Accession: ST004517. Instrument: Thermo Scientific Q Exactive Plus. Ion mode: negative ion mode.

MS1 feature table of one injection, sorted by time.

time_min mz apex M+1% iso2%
8.35 385.1513 3.8e5 18 -
8.35 269.0462 2.7e5 16 -
8.36 575.2718 1.7e5 63 -
8.38 146.9662 4.9e5 - -
8.38 867.5324 3.0e5 42 12
8.39 526.2854 2.2e5 31 -
8.39 347.1142 1.9e5 19 -
8.39 431.1565 1.7e5 23 -
8.39 960.5622 1.3e5 42 16
8.40 238.0781 1.7e5 - -
8.40 293.1302 1.0e5 23 -
8.40 579.1364 8.9e4 26 -
8.41 323.1506 4.6e5 16 -
8.43 343.2132 3.0e5 20 -
8.43 957.5512 2.2e5 41 14
8.43 306.1201 1.1e5 14 -
8.44 417.1596 5.0e5 23 3
8.44 314.1405 3.5e5 18 -
8.45 135.0454 2.3e5 8 -
8.45 486.2542 1.8e5 25 -
8.45 501.2650 2.1e5 28 -
8.45 431.2118 1.2e5 22 -
8.45 137.0247 1.1e5 - -
8.45 173.1187 1.1e5 11 -
8.48 535.3762 1.2e5 39 -
8.49 273.1714 2.1e5 15 -
8.49 504.2938 9.0e4 - -
8.49 315.1279 8.8e4 - -
8.50 112.9858 9.4e5 - -
8.51 407.1719 1.4e5 21 -
8.51 323.1507 3.8e5 19 -
8.51 911.5613 2.7e5 43 13
8.51 1004.5904 1.0e5 45 22
8.53 375.1457 1.6e5 22 -
8.55 373.1301 1.9e5 22 -
8.55 461.1860 1.0e5 24 -
8.56 293.1039 4.5e5 17 -
8.56 1001.5793 1.8e5 48 20
8.57 445.1911 3.0e5 - -
8.60 429.1773 3.5e5 21 3
8.60 466.2354 2.3e5 28 -
8.60 563.3821 9.6e4 43 -
8.61 399.1303 1.7e5 18 -
8.62 332.1411 2.8e5 17 37
8.62 443.1942 1.4e5 22 -
8.63 387.1092 9.1e5 22 2
8.63 443.1754 3.0e5 24 -
8.65 1031.6272 9.1e5 50 17
8.65 475.1829 3.1e5 23 6
8.65 955.5717 2.3e5 45 14
8.65 466.2930 1.4e5 30 -
8.67 255.1145 1.7e5 15 -
8.67 241.1087 1.5e5 11 -
8.67 389.2552 9.9e4 20 -
8.68 677.2839 4.4e5 40 10
8.68 273.1714 2.3e5 15 -
8.68 347.1621 8.7e4 23 -
8.69 200.1297 3.9e5 11 -
8.69 1045.6074 1.6e5 51 -
8.70 271.1922 9.2e4 - -
8.70 271.1671 2.5e5 15 -
8.70 334.1628 1.7e5 14 -
8.71 288.1282 9.5e4 18 -
8.71 397.2240 8.7e4 23 -
8.72 584.2911 1.1e5 33 -
8.73 568.2886 4.1e5 32 6
8.75 380.1471 5.9e5 19 2
8.75 466.2355 4.4e5 27 4
8.75 155.1081 4.0e5 9 -
8.75 385.1394 1.2e5 18 -
8.75 999.6001 1.9e5 48 17
8.76 429.1960 2.3e5 24 -
8.76 549.2576 1.3e5 30 -
8.77 319.1669 6.1e5 18 -
8.77 257.1666 3.9e5 17 -
8.77 365.1725 3.4e5 19 -
8.77 466.2931 2.0e5 27 -
8.77 301.1565 1.4e5 19 -
8.77 382.1629 9.8e4 18 -
8.79 385.0937 3.6e5 21 -
8.80 459.1704 7.9e5 24 3
8.80 229.0816 2.6e5 26 -
8.80 484.2101 9.1e4 21 -
8.81 401.2012 1.8e5 23 -
8.81 445.1909 1.4e5 27 -
8.81 1089.6149 1.4e5 - -
8.81 363.1791 9.6e4 - -
8.83 473.2040 3.2e5 21 -
8.84 331.1309 1.6e5 21 -
8.84 443.1572 1.5e5 21 -
8.84 469.2818 9.7e4 23 -
8.84 257.1304 4.5e5 16 -
8.84 279.1357 2.0e5 13 -
8.86 1119.6623 7.9e5 55 22
8.86 389.1250 7.0e5 21 3
8.86 519.2093 4.8e5 27 4
8.86 443.1753 3.9e5 26 -
8.87 1043.6281 1.6e5 51 18
8.88 383.1543 1.4e5 24 -
8.89 200.1297 7.3e5 10 -
8.90 359.1720 1.7e5 18 -
8.90 315.1360 1.1e5 - -
8.91 482.2883 1.6e5 - -
8.91 626.3557 1.9e5 31 6
8.91 1133.6417 1.3e5 57 19
8.92 457.2101 1.1e5 29 -
8.94 257.1666 4.3e5 16 -
8.94 365.1725 3.6e5 19 7
8.94 301.1564 1.6e5 21 -
8.94 245.1400 1.3e5 13 -
8.94 382.1627 1.2e5 15 -
8.94 319.1669 7.8e5 18 2
8.94 287.1506 1.3e5 14 -
8.95 377.1614 1.0e5 19 -
8.97 1163.6893 6.3e5 52 21
8.98 229.1087 2.6e5 11 -
8.98 333.1828 1.1e5 20 -
8.99 416.1988 1.7e5 27 -
8.99 1087.6356 1.4e5 57 19
9.00 605.2777 2.3e5 31 -
9.00 333.1465 2.0e5 20 -
9.01 423.2762 9.9e4 25 -
9.02 517.2301 3.1e5 24 -
9.02 347.1621 1.8e5 21 -
9.02 273.1715 1.1e5 14 -
9.02 1177.6692 9.4e4 56 23
9.03 380.1471 6.4e5 19 -
9.03 501.2175 2.6e5 31 -
9.03 357.2042 1.4e5 18 -
9.03 385.1390 1.2e5 20 -
9.03 402.1678 8.9e4 19 -
9.04 490.2781 3.6e5 24 -
9.04 487.1833 1.4e5 22 -
9.04 370.2355 9.2e4 - -
9.06 447.2069 1.8e5 23 -
9.07 563.2357 6.0e5 27 6
9.07 464.1871 3.1e5 25 -
9.07 187.8615 1.9e5 - -
9.07 189.8586 1.2e5 - -
9.08 214.8806 1.6e5 - -
9.09 146.9663 5.5e5 - -
9.09 357.1023 5.3e5 16 4
9.09 1131.6632 1.3e5 51 19
9.10 405.1565 1.1e5 23 -
9.11 526.2860 1.0e5 31 -
9.13 322.6152 1.2e5 34 -
9.13 333.1829 1.1e5 19 -
9.15 637.2893 9.5e4 36 -
9.16 453.2868 1.5e5 25 -
9.16 631.2786 1.4e5 41 -
9.16 407.2813 9.5e4 26 -
9.17 429.1962 3.4e5 25 -
9.17 267.1246 2.8e5 15 -
9.17 416.1990 2.0e5 28 -
9.18 466.2933 2.8e5 27 5
9.19 146.9663 6.2e5 - -
9.19 464.1870 3.4e5 23 -
9.19 561.2563 2.9e5 27 5
9.19 347.1623 1.8e5 21 -
9.19 398.1652 1.1e5 25 -
9.19 1175.6898 9.4e4 57 19
9.19 393.2292 9.0e4 23 -
9.20 159.1031 1.2e5 - -
9.22 497.3132 1.6e5 29 -
9.22 101.9811 9.0e4 - -
9.23 281.1037 4.6e5 15 -
9.23 503.2809 3.0e5 25 -
9.23 364.1736 2.9e5 39 -
9.23 531.2095 1.2e5 24 -
9.24 607.2621 7.5e5 29 8
9.24 624.2520 9.8e4 26 -
9.25 464.1001 1.0e5 26 -
9.25 350.0134 9.9e4 16 -
9.25 445.1911 3.1e5 24 -
9.25 427.1805 2.6e5 23 -
9.25 727.3773 1.3e5 36 -
9.27 167.1081 1.9e5 10 -
9.27 356.2087 1.0e5 19 -
9.28 431.2118 3.3e5 26 -
9.28 896.5553 2.6e5 47 14
9.28 373.1302 1.8e5 21 -
9.29 364.1411 6.6e5 17 3
9.29 347.1509 4.3e5 19 -
9.29 297.1351 2.7e5 13 -
9.29 386.1618 1.9e5 23 -
9.29 345.2291 1.1e5 19 -
9.29 533.2801 9.4e4 27 -
9.29 483.2373 9.2e4 30 -
9.30 500.2700 3.0e5 31 -
9.30 324.6213 9.2e4 32 -
9.32 542.2442 1.2e5 31 -
9.32 375.1458 3.4e5 21 -
9.33 269.1766 2.1e5 14 -
9.33 343.1195 8.9e4 19 -
9.35 316.1359 2.0e5 33 -
9.35 605.2828 2.3e5 28 8
9.38 750.4669 2.1e5 41 10
9.39 503.3391 1.8e5 34 -
9.39 411.1858 9.9e4 26 -
9.39 637.2897 8.8e4 39 -
